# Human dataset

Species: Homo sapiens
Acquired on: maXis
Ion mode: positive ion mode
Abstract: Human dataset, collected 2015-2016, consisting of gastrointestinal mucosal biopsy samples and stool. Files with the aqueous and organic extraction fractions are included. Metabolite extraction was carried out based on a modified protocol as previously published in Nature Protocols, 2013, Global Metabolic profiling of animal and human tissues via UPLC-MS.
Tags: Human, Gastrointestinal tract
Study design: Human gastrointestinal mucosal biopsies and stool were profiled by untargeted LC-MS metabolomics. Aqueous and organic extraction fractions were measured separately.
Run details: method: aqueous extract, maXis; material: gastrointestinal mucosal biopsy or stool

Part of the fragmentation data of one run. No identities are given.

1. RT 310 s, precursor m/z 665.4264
102.068 6
110.073 10
120.084 4
129.102 14
133.085 12
144.079 6
157.097 5
166.088 6
168.108 4
183.149 6
186.099 5
197.130 4
199.108 5
201.124 5
213.089 9
214.093 4
215.143 7
221.141 7
228.090 5
231.117 5
247.942 6
258.141 5
284.130 4
303.109 4
373.234 4
384.224 4
445.247 5
455.994 4
459.247 5
477.996 6
540.012 7
558.032 5
622.034 100
623.036 21
623.339 4
652.867 4

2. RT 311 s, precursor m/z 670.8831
102.068 27
110.073 8
111.071 12
113.059 7
114.075 6
124.081 37
129.102 26
131.069 9
133.086 100
134.090 14
136.078 7
141.068 6
146.094 22
155.100 37
173.091 7
177.114 60
178.116 13
199.125 21
201.123 8
212.106 8
213.087 10
219.122 10
221.142 15
226.122 7
226.157 9
229.117 7
258.111 7
265.167 13
356.146 6
473.291 7
537.297 7
567.312 6
622.031 11
623.038 19
650.294 7
670.887 15

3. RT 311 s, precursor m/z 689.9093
102.066 11
110.069 5
120.080 6
124.080 8
129.101 11
133.085 100
134.089 10
144.076 56
146.092 7
155.098 21
166.089 50
175.096 13
177.111 69
178.115 9
188.102 26
210.117 14
221.137 27
223.147 6
226.152 5
232.128 6
243.116 5
254.141 15
265.166 7
283.176 5
309.190 7
331.169 5
375.196 5
391.193 6

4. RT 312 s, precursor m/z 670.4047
102.067 40
103.068 4
110.071 7
113.064 6
117.091 7
120.077 4
124.079 48
129.101 17
131.069 10
133.085 100
134.045 4
134.089 5
136.075 7
142.091 5
146.093 13
155.098 15
157.098 4
157.127 5
159.081 4
168.107 8
173.124 4
177.111 35
178.114 10
185.094 5
199.123 9
213.084 4
221.137 11
226.117 4
226.157 4
229.107 4
285.139 4
326.177 4
338.129 5
370.213 4
622.026 31
623.032 11

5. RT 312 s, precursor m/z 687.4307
101.072 5
102.067 13
110.071 5
120.079 8
124.079 14
127.088 5
129.102 16
131.070 6
133.084 100
134.088 14
144.076 44
146.094 8
155.098 20
157.061 6
161.117 6
166.091 33
175.094 11
177.111 61
187.104 9
188.102 12
199.121 7
202.121 5
210.114 12
212.133 5
219.122 6
221.137 30
241.079 5
254.140 12
265.167 8
315.168 6
419.224 7
435.218 5
567.303 6
611.319 5
640.369 5
683.390 6

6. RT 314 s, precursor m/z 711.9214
124.080 10
129.102 16
131.069 8
133.085 100
134.088 11
136.077 6
144.076 68
146.094 11
155.098 14
166.089 31
168.107 5
173.126 5
175.096 10
177.111 68
178.114 8
179.095 7
188.102 17
199.121 9
210.117 13
213.085 6
219.124 5
221.138 21
222.087 5
222.141 5
228.133 5
232.129 11
283.174 5
357.173 5
419.225 7
639.353 7
657.364 7

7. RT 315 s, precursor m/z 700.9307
102.067 22
117.089 15
120.079 5
124.079 11
127.083 5
129.101 23
131.073 5
133.085 100
135.092 6
144.075 30
146.095 20
155.099 13
166.088 14
173.124 5
177.112 62
178.111 6
183.149 7
185.086 5
187.107 7
188.099 9
197.123 6
199.122 6
213.087 11
217.081 6
221.137 12
227.107 5
231.108 6
235.107 5
240.100 5
240.137 5
261.122 7
265.165 6
309.190 5
310.197 6
323.173 5
331.173 5

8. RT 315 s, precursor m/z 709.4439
102.067 18
124.078 31
129.101 44
130.108 20
133.086 74
136.073 29
141.102 16
143.120 18
144.078 59
146.094 20
152.057 18
155.096 28
159.095 15
166.087 56
177.111 100
183.112 16
185.090 14
187.110 18
188.100 35
197.128 15
199.109 15
200.133 17
201.125 17
217.080 25
219.121 20
221.137 30
226.114 29
227.100 22
232.134 20
240.133 35
254.141 19
265.161 18
298.137 14
469.195 14
658.321 15
683.388 15

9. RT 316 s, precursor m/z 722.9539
102.068 13
110.070 5
117.092 8
120.080 4
124.082 13
125.085 4
129.067 7
129.104 11
131.070 4
133.087 100
136.075 5
144.078 25
146.095 18
155.100 18
159.098 4
166.092 19
168.110 7
175.098 7
177.114 70
178.118 7
188.105 5
189.088 4
199.127 6
201.072 5
210.119 11
215.141 5
219.123 6
221.142 15
223.159 5
240.140 5
241.084 7
243.156 6
254.150 4
266.169 4
309.192 5
331.173 4

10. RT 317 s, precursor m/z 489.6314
102.069 9
124.081 22
133.087 100
139.053 16
144.078 42
146.096 10
152.059 7
155.101 7
166.092 21
174.074 16
177.114 64
178.118 6
188.104 8
196.089 16
221.140 16
233.073 7
251.084 11
265.167 8
277.100 9
283.178 7
287.147 6
375.198 7
419.229 7
437.239 6
438.242 9
481.270 9

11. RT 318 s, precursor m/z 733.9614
110.074 29
117.096 11
120.085 34
124.085 19
129.107 57
133.090 100
136.080 21
144.082 62
146.097 17
155.089 16
155.100 11
159.079 17
166.097 52
168.114 13
173.099 11
173.143 12
177.119 71
185.100 12
187.150 14
188.111 17
195.090 14
199.130 12
203.132 11
210.125 35
213.093 15
216.144 11
221.146 41
226.161 14
227.113 12
230.130 11
244.111 12
247.154 11
254.153 14
383.205 11
442.213 15
580.339 12

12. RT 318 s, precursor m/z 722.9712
102.058 25
110.073 54
120.084 27
129.107 100
130.056 25
131.084 25
133.091 65
136.079 38
144.080 51
155.127 27
171.083 36
177.118 95
186.129 23
187.089 32
187.151 23
188.107 36
197.134 24
201.133 23
202.087 25
212.109 26
214.157 22
215.148 45
221.144 41
227.112 27
244.100 23
244.155 30
260.119 33
261.165 24
299.144 26
332.123 22
353.203 22
356.171 27
373.204 25
379.250 25
512.240 22
540.300 24

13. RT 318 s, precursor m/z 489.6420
102.071 50
117.093 6
124.085 31
125.088 5
129.105 4
131.073 6
133.090 100
134.094 8
139.054 12
144.079 12
146.098 18
147.102 5
155.104 17
155.980 4
159.106 4
166.097 9
168.110 8
168.932 5
175.104 9
177.118 60
178.120 14
205.089 6
212.137 4
218.110 8
221.146 10
222.146 5
233.073 7
240.120 8
265.173 7
277.102 7
328.215 4
332.206 6
337.181 5
393.220 6
406.860 4

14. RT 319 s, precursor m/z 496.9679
89.062 5
102.071 49
111.076 6
117.095 5
124.085 34
131.074 13
133.090 100
134.094 11
139.065 4
144.082 16
146.098 21
155.104 13
166.094 11
168.113 7
177.117 63
178.122 5
195.128 5
199.102 5
199.132 5
221.146 11
232.130 4
265.171 5
287.154 6
305.162 6
349.196 7
375.217 5
393.223 11
394.230 4
437.250 7
479.260 5
481.282 6

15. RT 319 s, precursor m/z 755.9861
102.071 10
110.077 13
117.096 6
120.086 17
129.109 21
131.076 8
133.092 100
144.083 54
155.105 9
157.095 8
159.106 8
166.098 41
171.119 8
175.104 12
177.120 64
178.124 9
181.071 5
188.112 28
199.136 9
210.126 19
221.149 26
229.131 7
232.142 11
240.143 6
243.133 6
254.154 7
265.175 13
309.206 7
435.237 5
507.303 6

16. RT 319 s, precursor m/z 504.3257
102.072 16
124.086 14
130.055 9
133.092 100
134.096 10
137.067 16
139.057 13
144.083 30
146.102 11
152.065 14
155.106 11
166.096 18
174.081 9
175.105 8
177.120 69
178.123 13
188.111 15
196.095 13
199.106 8
218.109 10
221.149 18
222.152 8
233.083 11
265.178 10
349.201 8
437.254 10
463.282 8
481.287 8

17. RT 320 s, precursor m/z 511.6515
102.072 21
124.086 13
133.092 100
138.041 31
144.083 96
147.042 22
152.068 15
155.107 13
160.054 32
166.098 40
174.080 13
177.120 83
178.122 13
182.068 16
188.113 16
196.094 14
207.064 14
221.151 23
232.142 13
233.079 15
262.136 13
265.178 15
287.163 13
321.136 15
331.188 15
391.209 16

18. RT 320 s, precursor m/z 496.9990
93.051 12
102.073 62
103.076 12
110.078 11
111.080 10
117.094 10
122.068 11
124.087 38
125.030 11
133.092 100
146.099 24
150.181 9
155.107 19
166.098 10
168.114 26
177.119 25
188.112 12
191.122 11
204.103 10
221.147 14
223.163 16
281.910 11
305.169 13
309.202 9
321.669 10
331.191 12
349.194 12
353.873 10
393.222 15
435.242 19
468.258 11
481.280 25

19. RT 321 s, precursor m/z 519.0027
102.072 26
117.044 8
124.086 21
131.067 9
133.093 100
134.096 10
137.068 10
139.058 12
144.084 49
146.101 19
152.066 13
155.107 8
166.098 20
174.080 10
177.121 89
178.124 8
188.111 18
196.096 7
199.103 10
199.139 7
221.149 26
277.109 8
349.200 10
393.231 14
437.259 12
481.286 9

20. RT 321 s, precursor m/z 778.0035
101.075 13
102.060 14
104.058 22
110.076 17
120.087 22
124.087 15
129.108 77
133.092 93
136.082 37
144.083 58
149.083 30
166.098 45
177.121 72
183.122 14
186.134 19
187.154 41
188.113 25
201.133 21
203.076 20
210.127 18
214.166 15
215.149 35
221.149 17
240.148 16
243.092 15
243.147 16
260.120 100
261.170 16
300.134 17
304.129 18
310.153 16
373.208 28
374.213 13
661.443 21
725.965 20
726.467 15

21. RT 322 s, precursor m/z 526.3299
102.072 34
133.093 100
138.039 30
144.084 94
146.101 15
147.045 19
160.054 24
166.098 76
174.081 17
175.104 15
177.121 95
182.068 15
188.112 43
196.096 21
210.128 23
218.114 23
221.150 35
232.141 16
233.082 26
254.160 15
262.137 17
265.178 15
277.112 15
481.297 19

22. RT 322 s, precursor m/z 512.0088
89.064 8
102.072 31
115.082 5
117.097 18
124.087 37
129.111 6
131.074 5
133.092 92
134.095 14
144.084 18
146.102 39
155.108 28
159.110 6
166.095 13
168.118 10
175.104 9
177.121 100
178.122 6
221.151 12
265.181 5
269.182 5
305.173 7
332.201 6
349.194 6
375.220 7
393.235 6
420.248 5
437.255 13
438.268 9
481.287 10
482.294 5
485.317 6
507.306 6

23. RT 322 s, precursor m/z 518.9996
102.071 34
111.078 12
115.080 5
117.098 4
124.085 19
131.074 4
133.091 100
134.094 6
135.106 4
144.083 9
146.100 21
155.105 12
166.098 8
177.119 44
178.122 9
179.012 7
188.109 5
207.060 4
210.122 5
221.146 7
277.106 6
299.029 4
394.237 4
435.239 9
437.247 4
481.289 4

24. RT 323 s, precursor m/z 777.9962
102.059 20
104.058 20
110.075 19
120.085 27
129.107 100
133.091 41
136.081 40
149.080 29
157.104 17
169.140 15
177.118 29
183.120 15
185.099 19
186.131 23
187.152 47
201.133 16
214.162 16
215.148 23
217.088 14
228.180 12
229.129 22
239.161 14
242.159 13
243.090 13
260.118 82
286.117 18
300.132 13
304.126 19
373.206 29
400.275 13
401.185 27
661.432 17
661.942 17
725.961 26
726.461 21
726.968 13

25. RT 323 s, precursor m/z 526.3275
102.072 29
111.076 7
115.080 6
117.096 5
124.085 22
131.076 7
133.091 100
134.093 8
144.083 21
146.100 20
155.105 17
159.108 4
166.096 16
168.113 5
175.104 5
177.120 59
178.123 10
190.128 4
196.090 4
221.148 10
222.153 4
261.141 4
305.174 4
309.206 4
331.191 5
349.198 6
375.217 4
419.243 5
437.254 8
481.281 9

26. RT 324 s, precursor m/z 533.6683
102.070 21
124.084 16
131.072 10
133.090 100
134.092 9
137.066 8
139.051 7
144.081 36
146.098 11
155.104 8
166.094 34
168.109 8
174.077 15
175.102 17
177.118 90
178.121 8
188.108 13
196.090 11
199.097 9
210.124 10
221.144 23
232.138 7
233.073 7
287.153 7
331.179 8
349.192 10
375.212 7
393.221 7
437.251 11
479.255 7
525.303 11

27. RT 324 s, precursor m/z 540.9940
102.070 20
117.038 11
124.085 17
133.089 76
134.093 14
138.035 28
144.080 55
146.097 35
147.041 21
155.104 12
159.107 13
160.052 14
166.094 37
174.076 13
177.118 100
188.109 24
199.098 22
210.120 12
218.103 11
221.144 14
331.184 16
391.210 16
435.234 11

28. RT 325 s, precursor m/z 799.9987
104.057 18
120.083 20
124.083 15
129.105 49
131.074 12
133.089 100
136.079 56
143.119 13
144.080 38
155.104 32
166.093 30
173.134 18
177.118 40
178.117 12
183.156 24
188.108 26
197.132 15
198.124 12
199.123 20
201.128 18
210.120 25
213.096 16
215.146 20
216.153 14
221.148 25
237.135 20
243.129 12
265.177 17
283.145 14
287.155 15
298.149 19
323.177 12
371.247 16
492.263 14
581.288 14
642.399 12

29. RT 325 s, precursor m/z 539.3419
102.070 42
111.077 6
113.061 4
117.096 7
124.084 19
131.071 5
133.090 100
134.093 10
144.081 15
146.097 16
147.043 5
155.104 12
159.104 4
160.047 3
161.121 4
166.094 14
168.113 10
175.104 5
177.117 52
177.145 3
178.121 6
188.108 3
196.089 5
199.130 7
221.145 16
239.158 4
243.127 4
283.181 5
303.158 4
309.197 5
349.191 5
393.218 7
397.251 4
437.247 6
523.287 4
526.299 3

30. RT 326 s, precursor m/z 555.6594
102.067 8
124.081 10
131.072 8
133.087 100
138.033 20
144.077 66
146.094 12
147.039 13
160.047 10
166.091 49
174.075 10
177.114 68
188.105 29
210.118 14
221.140 22
232.129 11
233.073 12
240.114 9
525.295 8

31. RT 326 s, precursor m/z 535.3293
89.061 6
102.068 77
111.074 10
113.061 5
115.079 4
117.051 3
117.090 12
124.050 4
124.082 44
129.103 6
130.070 3
131.072 9
133.027 3
133.087 100
134.089 8
135.954 3
138.029 5
142.093 4
146.095 31
147.100 4
151.094 5
152.056 3
153.078 3
155.100 17
159.100 9
161.117 4
166.091 5
168.111 7
175.100 8
177.113 55
178.115 8
196.101 3
221.140 9
249.045 4
284.183 4
327.204 4

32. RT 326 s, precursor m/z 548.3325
102.068 18
117.090 10
124.080 10
131.070 10
133.087 100
137.062 10
144.077 41
146.096 9
152.059 7
155.099 7
157.090 5
166.092 15
174.076 6
175.098 8
177.113 65
178.118 7
188.103 14
196.089 6
199.096 6
210.120 8
218.102 6
221.142 6
437.240 6
525.291 6

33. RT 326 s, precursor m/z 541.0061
102.068 53
110.068 7
113.058 8
117.094 13
124.081 27
125.081 5
133.087 100
134.090 7
144.077 27
146.095 19
155.103 10
164.099 5
166.090 10
168.107 16
177.113 58
178.115 10
184.115 6
190.124 10
199.126 5
210.119 6
221.140 16
305.156 10
332.176 6
375.198 8
393.212 7
419.224 5
437.238 10
463.257 9
481.260 8
525.291 9
538.313 5

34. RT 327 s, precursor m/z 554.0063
102.068 18
111.074 6
120.081 9
124.081 23
133.086 100
137.061 7
138.033 8
144.077 28
146.094 18
147.039 8
155.100 18
160.047 12
166.090 32
168.106 8
175.096 5
177.114 60
178.118 5
182.061 6
188.105 14
199.124 9
210.119 6
221.140 19
232.128 9
305.161 6
349.187 8

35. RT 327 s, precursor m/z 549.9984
102.067 47
111.072 6
113.062 4
115.072 3
117.093 4
124.080 33
131.070 6
133.086 100
134.089 7
135.106 3
137.060 2
144.075 7
146.093 24
147.034 4
155.098 18
161.115 2
164.102 5
166.091 3
168.108 5
175.096 6
177.112 41
178.114 3
182.063 2
187.064 3
199.124 4
211.112 3
221.137 6
265.165 3
283.171 3
327.203 3
371.219 2
438.232 2
481.251 2

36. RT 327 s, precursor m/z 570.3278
102.066 13
124.080 10
133.086 100
134.088 11
137.062 11
138.033 15
144.076 94
147.038 9
160.045 17
166.089 58
177.112 86
178.116 10
182.057 15
188.102 31
196.086 10
210.113 22
221.138 35
232.130 13
254.143 9
437.234 11
525.283 11
551.305 9

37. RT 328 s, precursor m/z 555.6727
102.066 44
110.072 5
111.073 8
113.060 5
124.080 25
131.072 4
133.085 100
134.087 5
135.089 3
144.075 19
146.093 15
155.098 15
159.099 4
164.105 4
166.088 9
168.106 8
175.097 7
177.111 60
178.116 4
188.103 5
199.094 4
199.126 6
221.138 9
265.165 4
287.142 5
305.158 5
349.182 10
350.194 6
393.206 7
437.233 5
479.246 5
481.256 6
525.284 6
551.305 4

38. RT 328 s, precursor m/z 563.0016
102.068 20
124.081 15
131.062 11
133.085 100
134.089 7
144.076 63
145.081 8
146.092 18
152.057 7
155.097 22
159.099 7
166.090 38
168.105 7
177.111 72
188.102 23
190.118 9
196.086 11
199.093 11
210.115 13
221.137 29
232.129 10
243.121 7
265.162 7
336.155 8
393.205 7
435.223 7
437.236 8
525.287 8

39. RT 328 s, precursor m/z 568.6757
102.068 24
117.090 10
124.080 16
133.085 100
134.088 14
138.035 25
144.076 79
146.093 13
147.036 13
155.099 18
166.090 56
177.111 84
182.059 10
188.102 26
196.084 10
199.096 15
199.124 10
204.071 16
205.012 10
210.115 19
221.137 25
240.115 10
331.174 14
435.222 11
507.275 10
525.281 11

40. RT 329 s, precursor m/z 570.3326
102.067 21
111.076 5
113.063 7
117.089 6
124.079 15
129.102 5
133.085 100
134.090 11
135.100 5
144.075 44
146.093 25
155.100 11
164.102 5
166.089 24
168.107 8
174.075 6
175.097 7
177.112 47
182.056 5
188.103 9
190.120 7
199.122 6
210.114 7
221.137 12
232.126 7
235.090 5
287.150 5
349.182 6
435.215 5
437.234 6
481.261 9
523.278 6
